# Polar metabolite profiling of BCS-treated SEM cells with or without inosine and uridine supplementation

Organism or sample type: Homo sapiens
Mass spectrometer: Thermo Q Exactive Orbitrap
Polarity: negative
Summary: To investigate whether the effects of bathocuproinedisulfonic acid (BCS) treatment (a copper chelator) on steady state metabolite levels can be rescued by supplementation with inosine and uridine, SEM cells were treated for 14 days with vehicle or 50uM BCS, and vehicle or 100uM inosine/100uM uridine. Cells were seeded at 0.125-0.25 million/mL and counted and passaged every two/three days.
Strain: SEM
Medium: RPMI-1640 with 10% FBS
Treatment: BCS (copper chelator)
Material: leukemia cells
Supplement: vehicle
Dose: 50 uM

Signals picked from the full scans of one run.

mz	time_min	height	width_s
217.016	5.88	3.4e5	10
307.004	5.88	3.3e5	14
394.892	5.88	3.2e5	12
494.889	5.88	2.3e5	17
245.015	5.90	4.2e5	34
395.989	5.90	3.8e5	15
395.182	5.92	4.0e5	9
395.038	5.92	2.6e5	16
90.327	5.92	1.7e5	12
307.969	5.92	1.5e5	19
199.171	5.92	1.3e5	15
152.986	5.94	5.7e5	22
835.909	5.94	2.6e5	23
170.011	5.94	1.3e5	61
394.908	5.96	3.9e5	7
379.007	5.96	2.5e5	45
472.942	5.98	2.0e5	12
389.017	5.98	1.4e5	9
91.029	5.98	1.0e5	7
87.009	6.00	8.4e5	16
120.071	6.00	6.2e5	17
555.020	6.00	2.5e5	22
836.904	6.00	1.9e5	12
210.984	6.00	1.5e5	12
834.904	6.02	5.8e5	35
312.173	6.02	1.4e5	8
395.175	6.04	8.0e5	12
306.051	6.04	1.3e5	6
90.327	6.04	1.3e5	8
75.009	6.06	6.6e5	13
815.922	6.06	2.9e5	20
123.010	6.06	2.6e5	29
141.018	6.08	4.5e5	21
537.008	6.08	1.9e5	8
322.980	6.08	1.7e5	89
139.024	6.08	1.5e5	9
167.995	6.08	9.5e4	7
143.073	6.08	9.0e4	8
261.043	6.10	6.0e5	13
148.995	6.10	1.4e5	10
201.026	6.12	5.1e5	15
260.046	6.12	1.6e5	7
173.027	6.14	1.3e6	9
247.027	6.14	1.0e6	8
129.040	6.14	8.5e5	19
382.966	6.14	6.9e5	22
355.052	6.14	6.5e5	19
381.048	6.14	3.4e5	28
293.032	6.14	2.8e5	7
719.038	6.14	2.4e5	12
520.962	6.14	2.2e5	9
246.030	6.14	2.1e5	8
217.053	6.14	2.0e5	13
490.953	6.14	2.0e5	9
165.998	6.14	1.9e5	18
366.040	6.14	1.7e5	12
361.058	6.14	1.5e5	16
159.012	6.15	1.4e6	7
291.036	6.15	5.7e5	20
236.005	6.15	4.8e5	16
172.031	6.15	3.0e5	7
203.057	6.15	2.9e5	19
158.015	6.15	2.7e5	8
699.011	6.15	2.3e5	20
321.065	6.15	1.4e5	12
101.005	6.15	1.3e5	14
548.967	6.15	1.2e5	8
85.004	6.15	1.1e5	20
359.079	6.15	9.2e4	13
274.025	6.17	6.5e5	15
335.062	6.17	3.2e5	20
367.974	6.17	1.2e5	15
365.036	6.19	7.9e5	16
389.053	6.19	3.2e5	20
364.042	6.19	3.1e5	19
372.026	6.19	3.0e5	12
394.747	6.19	2.2e5	6
108.004	6.19	1.8e5	9
345.064	6.19	1.6e5	17
395.045	6.19	1.5e5	15
356.055	6.19	1.2e5	9
124.005	6.19	7.9e4	8
172.026	6.21	4.7e5	28
447.059	6.21	4.6e5	10
337.041	6.21	2.7e5	16
315.036	6.21	2.0e5	16
143.109	6.21	1.6e5	57
393.049	6.21	1.6e5	18
201.982	6.21	1.5e5	18
86.033	6.21	1.4e5	10
182.995	6.21	1.3e5	15
137.026	6.21	1.3e5	13
119.036	6.23	9.9e5	18
427.054	6.23	7.1e5	9
287.041	6.23	7.0e5	17
408.059	6.23	6.6e5	6
203.038	6.23	6.5e5	15
71.014	6.23	6.0e5	7
588.989	6.23	5.4e5	18
302.052	6.23	5.2e5	9
407.064	6.23	4.9e5	15
425.003	6.23	4.5e5	7
377.053	6.23	4.2e5	15
187.026	6.23	4.1e5	18
375.038	6.23	3.6e5	14
364.052	6.23	3.4e5	9
274.057	6.23	3.4e5	12
203.020	6.23	2.8e5	17
176.029	6.23	2.4e5	9
421.079	6.23	2.1e5	12
347.043	6.23	2.1e5	21
237.062	6.23	2.1e5	27
144.031	6.23	2.1e5	13
397.042	6.23	2.0e5	17
475.054	6.23	1.9e5	15
227.202	6.23	1.6e5	14
197.992	6.23	1.3e5	10
130.041	6.23	1.2e5	9
446.062	6.23	1.1e5	7
76.012	6.23	1.1e5	15
235.035	6.23	1.0e5	12
207.052	6.25	6.5e5	20
159.031	6.25	2.9e5	36
433.043	6.25	1.9e5	14
175.014	6.25	1.8e5	17
129.016	6.25	1.3e5	6
319.987	6.25	9.8e4	10
202.041	6.27	2.2e5	10
74.025	6.27	1.6e5	14
389.073	6.27	1.4e5	17
376.057	6.27	9.9e4	12
88.004	6.29	6.4e5	8
385.052	6.29	4.1e5	17
333.019	6.31	2.8e5	16
608.976	6.31	2.7e5	35
241.036	6.31	2.3e5	21
116.037	6.31	1.9e5	22
151.027	6.31	1.8e5	17
319.067	6.31	1.5e5	8
115.041	6.31	1.3e5	41
391.067	6.31	1.2e5	8
818.593	6.31	1.1e5	8
231.051	6.33	9.7e5	17
523.074	6.33	9.2e5	35
333.046	6.33	7.2e5	17
593.117	6.33	4.8e5	13
293.051	6.33	4.8e5	53
319.048	6.33	4.6e5	43
465.070	6.33	4.1e5	17
188.026	6.33	4.1e5	13
288.975	6.33	3.4e5	17
149.047	6.33	2.8e5	14
233.048	6.33	2.4e5	18
73.029	6.33	2.3e5	22
193.036	6.33	2.2e5	53
495.063	6.33	2.0e5	16
518.963	6.33	1.8e5	16
345.025	6.33	1.8e5	5
186.088	6.33	1.8e5	17
517.100	6.33	1.8e5	12
291.053	6.33	1.6e5	16
373.077	6.33	1.6e5	16
156.031	6.33	1.5e5	17
451.089	6.33	1.5e5	8
134.048	6.33	1.4e5	18
289.029	6.33	1.4e5	17
190.951	6.33	1.1e5	21
265.056	6.35	1.4e6	18
587.995	6.35	1.4e6	23
115.005	6.35	1.4e6	17
113.037	6.35	1.1e6	17
152.997	6.35	7.9e5	17
71.014	6.35	6.8e5	25
187.099	6.35	6.5e5	17
422.062	6.35	6.4e5	18
274.000	6.35	6.0e5	8
189.041	6.35	5.5e5	17
193.025	6.35	5.4e5	27
113.026	6.35	5.2e5	12
503.048	6.35	4.7e5	18
133.016	6.35	4.0e5	17
437.074	6.35	2.7e5	28
290.033	6.35	2.2e5	13
502.051	6.35	2.1e5	13
199.026	6.35	2.0e5	18
126.021	6.35	1.9e5	14
322.003	6.35	1.8e5	17
121.000	6.35	1.6e5	9
361.078	6.35	1.6e5	41
325.067	6.35	1.4e5	32
417.048	6.35	1.4e5	25
393.067	6.35	1.2e5	35
153.032	6.35	1.2e5	15
251.077	6.35	1.1e5	29
273.976	6.37	1.5e6	8
303.974	6.37	1.3e6	7
394.999	6.37	9.6e5	12
200.018	6.37	8.0e5	7
232.974	6.37	7.7e5	6
261.981	6.37	7.3e5	7
205.987	6.37	6.7e5	7
406.992	6.37	6.3e5	16
227.005	6.37	5.7e5	7
218.036	6.37	5.3e5	17
233.982	6.37	5.3e5	7
154.986	6.37	4.9e5	7
242.982	6.37	4.7e5	7
213.992	6.37	4.7e5	7
287.058	6.37	4.2e5	18
277.995	6.37	3.7e5	5
124.995	6.37	3.5e5	9
321.001	6.37	3.4e5	15
306.967	6.37	3.0e5	6
217.987	6.37	3.0e5	8
87.997	6.37	2.8e5	6
245.982	6.37	2.4e5	18
273.025	6.37	2.2e5	16
107.992	6.37	2.1e5	12
184.962	6.37	1.9e5	10
143.036	6.37	1.9e5	20
164.990	6.37	1.8e5	20
129.025	6.37	1.8e5	21
573.091	6.37	1.8e5	16
433.062	6.37	1.7e5	14
535.111	6.37	1.7e5	16
493.064	6.37	1.7e5	32
361.023	6.37	1.5e5	12
422.075	6.37	1.4e5	25
152.037	6.37	1.4e5	53
108.004	6.37	1.3e5	21
213.041	6.37	1.2e5	7
75.009	6.37	1.2e5	10
349.077	6.37	9.7e4	12
196.980	6.39	1.0e6	6
306.035	6.39	8.8e5	18
174.985	6.39	5.7e5	5
323.043	6.39	5.2e5	22
199.010	6.39	5.1e5	7
153.021	6.39	5.1e5	28
193.008	6.39	3.6e5	8
522.077	6.39	3.5e5	25
157.124	6.39	3.2e5	75
297.046	6.39	3.0e5	15
106.997	6.39	2.4e5	7
477.088	6.39	2.3e5	18
230.982	6.39	1.9e5	13
101.061	6.39	1.8e5	38
182.996	6.39	1.4e5	31
184.980	6.39	1.4e5	32
95.014	6.39	9.3e4	13
87.009	6.41	1.2e6	12
243.051	6.41	1.1e6	25
460.078	6.41	9.5e5	24
487.094	6.41	6.7e5	20
475.089	6.41	2.9e5	24
478.088	6.41	1.7e5	24
571.075	6.41	1.3e5	15
279.036	6.41	1.3e5	16
148.995	6.41	1.2e5	34
592.121	6.41	1.2e5	22
766.545	6.41	9.4e4	9
88.004	6.42	1.3e6	9
141.021	6.42	8.8e5	18
453.089	6.42	4.0e5	20
169.015	6.42	3.8e5	28
151.062	6.42	3.4e5	22
345.083	6.42	1.4e5	6
131.000	6.42	1.4e5	23
367.006	6.42	1.1e5	39
405.047	6.44	1.1e6	29
375.074	6.44	6.9e5	20
479.085	6.44	4.8e5	34
398.058	6.44	3.1e5	21
531.116	6.44	2.9e5	22
576.110	6.44	1.8e5	17
112.005	6.44	1.6e5	26
574.111	6.44	1.5e5	14
137.026	6.44	1.4e5	27
115.078	6.44	1.3e5	81
497.078	6.44	1.2e5	19
458.902	6.44	1.1e5	29
286.061	6.44	1.0e5	8
215.978	6.44	1.0e5	14
215.020	6.46	1.0e6	24
476.085	6.46	9.7e5	18
113.026	6.46	6.1e5	9
469.084	6.46	4.0e5	25
295.885	6.46	3.9e5	25
515.088	6.46	2.9e5	16
122.026	6.46	2.7e5	71
260.054	6.46	2.3e5	18
374.078	6.46	1.9e5	18
214.036	6.46	1.5e5	22
87.045	6.46	1.5e5	41
85.004	6.46	1.3e5	17
276.072	6.46	1.1e5	6
295.067	6.46	7.4e4	8
320.043	6.48	9.9e5	17
349.058	6.48	3.5e5	27
183.031	6.48	3.3e5	34
421.054	6.48	2.8e5	14
297.883	6.48	2.7e5	29
322.047	6.48	2.0e5	22
152.982	6.48	1.7e5	27
260.048	6.48	1.7e5	22
235.046	6.48	1.4e5	39
849.610	6.48	1.1e5	14
201.041	6.50	1.2e6	42
505.064	6.50	1.1e6	17
207.035	6.50	4.1e5	21
820.574	6.50	2.2e5	48
129.016	6.50	1.6e5	7
391.068	6.50	1.6e5	17
402.060	6.50	1.2e5	21
199.992	6.50	1.1e5	9
351.012	6.50	9.6e4	12
293.997	6.50	9.4e4	15
679.019	6.50	8.3e4	14
131.036	6.52	9.4e5	17
324.066	6.52	6.0e5	42
217.036	6.52	3.9e5	35
504.067	6.52	3.4e5	20
435.078	6.52	2.4e5	24
225.041	6.52	1.9e5	24
520.076	6.52	1.9e5	14
244.055	6.52	1.3e5	27
229.959	6.52	1.3e5	7
128.982	6.52	1.1e5	12
411.047	6.52	1.0e5	13
223.025	6.52	1.0e5	13
575.107	6.54	5.7e5	14
191.057	6.54	2.2e5	16
440.086	6.54	2.0e5	32
123.903	6.54	1.3e5	38
419.065	6.56	3.6e5	15
229.036	6.56	2.1e5	12
191.030	6.56	1.7e5	16
221.031	6.56	1.4e5	21
284.268	6.56	1.4e5	21
505.103	6.56	1.2e5	12
213.041	6.56	8.2e4	10
90.028	6.56	7.2e4	9
257.031	6.58	4.9e5	16
424.053	6.58	4.2e5	14
503.084	6.58	1.4e5	10
521.059	6.58	1.1e5	14
409.025	6.58	9.2e4	10
223.047	6.60	2.1e5	29
325.998	6.60	2.0e5	16
848.607	6.60	1.6e5	57
451.090	6.60	1.4e5	16
487.054	6.60	1.2e5	9
432.047	6.60	1.1e5	12
210.034	6.60	1.0e5	26
401.057	6.62	6.9e5	31
425.057	6.62	5.4e5	14
422.003	6.62	3.5e5	19
121.031	6.62	2.5e5	85
381.032	6.62	2.0e5	44
291.008	6.62	1.6e5	16
74.025	6.62	1.1e5	26
253.093	6.62	9.1e4	20
331.067	6.64	2.3e5	17
403.556	6.64	1.8e5	14
145.052	6.64	1.4e5	22
448.078	6.64	1.4e5	17
382.063	6.64	1.3e5	17
443.067	6.64	1.1e5	13
151.997	6.64	9.5e4	12
171.140	6.64	8.4e4	8
157.088	6.64	7.3e4	6
433.043	6.66	3.5e5	14
111.021	6.66	2.5e5	16
377.072	6.66	1.9e5	15
127.041	6.66	1.7e5	37
330.052	6.66	1.6e5	13
202.045	6.66	9.6e4	12
493.100	6.66	9.6e4	8
116.037	6.66	8.5e4	8
431.063	6.66	7.6e4	9
226.997	6.68	1.2e6	19
287.052	6.68	6.2e5	13
331.048	6.68	4.1e5	23
162.042	6.68	4.0e5	46
228.994	6.68	3.9e5	17
173.083	6.68	3.3e5	14
509.095	6.68	1.6e5	8
395.173	6.68	1.6e5	12
404.088	6.68	1.3e5	13
389.073	6.68	1.3e5	19
626.953	6.68	1.2e5	19
345.028	6.68	1.1e5	8
95.014	6.68	7.0e4	10
465.106	6.69	2.3e5	8
410.075	6.69	1.6e5	8
460.960	6.69	1.1e5	13
821.577	6.69	1.1e5	20
283.067	6.69	7.7e4	6
168.014	6.69	6.9e4	9
395.063	6.71	1.4e6	10
